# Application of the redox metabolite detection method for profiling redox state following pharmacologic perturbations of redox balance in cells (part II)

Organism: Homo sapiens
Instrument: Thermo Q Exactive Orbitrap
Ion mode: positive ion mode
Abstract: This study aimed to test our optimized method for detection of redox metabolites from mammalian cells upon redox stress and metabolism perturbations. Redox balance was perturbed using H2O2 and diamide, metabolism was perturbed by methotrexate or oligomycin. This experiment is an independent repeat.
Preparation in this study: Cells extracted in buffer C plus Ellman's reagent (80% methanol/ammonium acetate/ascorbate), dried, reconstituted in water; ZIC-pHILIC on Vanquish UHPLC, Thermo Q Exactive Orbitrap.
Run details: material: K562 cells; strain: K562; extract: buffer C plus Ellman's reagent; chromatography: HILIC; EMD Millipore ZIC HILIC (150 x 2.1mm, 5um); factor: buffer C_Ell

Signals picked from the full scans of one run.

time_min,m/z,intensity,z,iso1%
3.31,576.410,1.2e5,-,-
3.31,708.543,1.2e5,-,-
3.31,130.086,1.1e5,-,-
3.31,462.146,1.1e5,-,-
3.31,835.603,1.0e5,-,-
3.31,136.062,9.6e4,-,-
3.31,792.588,9.2e4,-,-
3.31,800.614,7.7e4,-,-
3.31,178.986,7.7e4,-,-
3.31,312.228,7.3e4,-,-
3.31,284.206,6.9e4,-,-
3.31,211.200,6.2e4,-,-
3.35,152.047,4.9e5,-,-
3.35,172.116,3.4e5,-,-
3.35,372.066,2.9e5,-,-
3.35,314.196,2.3e5,-,-
3.35,285.200,2.0e5,-,-
3.35,167.154,2.0e5,-,-
3.35,127.039,1.5e5,-,-
3.35,119.086,1.4e5,-,-
3.35,193.002,1.3e5,-,-
3.35,172.097,1.3e5,-,-
3.35,208.170,1.3e5,-,-
3.35,145.170,1.2e5,-,-
3.35,768.551,9.9e4,-,-
3.35,364.136,9.9e4,-,-
3.35,414.169,9.3e4,-,-
3.35,437.345,8.9e4,-,-
3.35,212.212,8.1e4,-,-
3.35,769.591,7.5e4,-,-
3.38,234.133,3.9e5,-,-
3.38,252.053,2.1e5,-,-
3.38,147.076,1.4e5,-,-
3.38,158.118,1.3e5,-,-
3.38,143.154,1.1e5,-,-
3.38,812.670,9.4e4,-,-
3.38,139.087,8.4e4,-,-
3.38,154.990,8.3e4,-,-
3.38,444.331,8.3e4,-,-
3.38,112.076,7.1e4,-,-
3.42,79.019,4.6e5,-,-
3.42,472.915,2.8e5,-,-
3.42,709.196,2.7e5,1,53
3.42,79.002,1.9e5,-,-
3.42,252.997,1.6e5,-,-
3.42,151.096,1.3e5,-,-
3.42,281.295,1.3e5,-,-
3.42,461.254,1.2e5,-,-
3.42,179.107,1.1e5,-,-
3.42,211.180,6.3e4,-,-
3.45,138.103,4.0e5,-,-
3.45,358.233,2.4e5,-,-
3.45,217.122,2.0e5,-,-
3.45,811.667,1.8e5,-,-
3.45,156.066,1.8e5,-,-
3.45,153.066,1.7e5,-,-
3.45,219.174,1.6e5,-,-
3.45,141.139,1.5e5,-,-
3.45,910.847,1.5e5,-,-
3.45,72.081,1.5e5,-,-
3.45,472.276,1.3e5,-,-
3.45,136.022,1.2e5,-,-
3.45,449.366,1.1e5,-,-
3.45,257.153,1.1e5,-,-
3.45,432.387,1.0e5,-,-
3.45,438.378,9.4e4,-,-
3.45,116.071,8.4e4,-,-
3.45,415.211,8.3e4,-,-
3.45,91.054,8.3e4,-,-
3.49,688.217,8.9e5,-,-
3.49,375.098,7.6e5,1,19
3.49,245.149,2.0e5,-,-
3.49,645.065,1.7e5,-,-
3.49,154.061,1.6e5,-,-
3.49,460.269,1.6e5,-,-
3.49,279.134,1.6e5,-,-
3.49,426.206,1.5e5,-,-
3.49,286.103,1.3e5,-,-
3.49,207.018,9.8e4,-,-
3.49,240.142,9.5e4,-,-
3.49,491.948,8.6e4,-,-
3.49,771.607,8.6e4,-,-
3.49,758.220,7.6e4,-,-
3.52,229.154,4.1e5,-,-
3.52,277.199,3.6e5,-,-
3.52,448.363,3.5e5,-,-
3.52,803.041,2.4e5,-,-
3.52,191.164,1.8e5,-,-
3.52,339.344,1.7e5,-,-
3.52,331.108,1.3e5,-,-
3.52,399.127,1.2e5,-,-
3.52,159.117,1.1e5,-,-
3.52,389.239,1.0e5,-,-
3.56,170.073,6.5e5,-,-
3.56,111.092,5.1e5,-,-
3.56,101.071,2.4e5,-,-
3.56,901.861,2.3e5,-,-
3.56,533.018,2.2e5,-,-
3.56,409.183,2.2e5,-,-
3.56,146.027,1.8e5,-,-
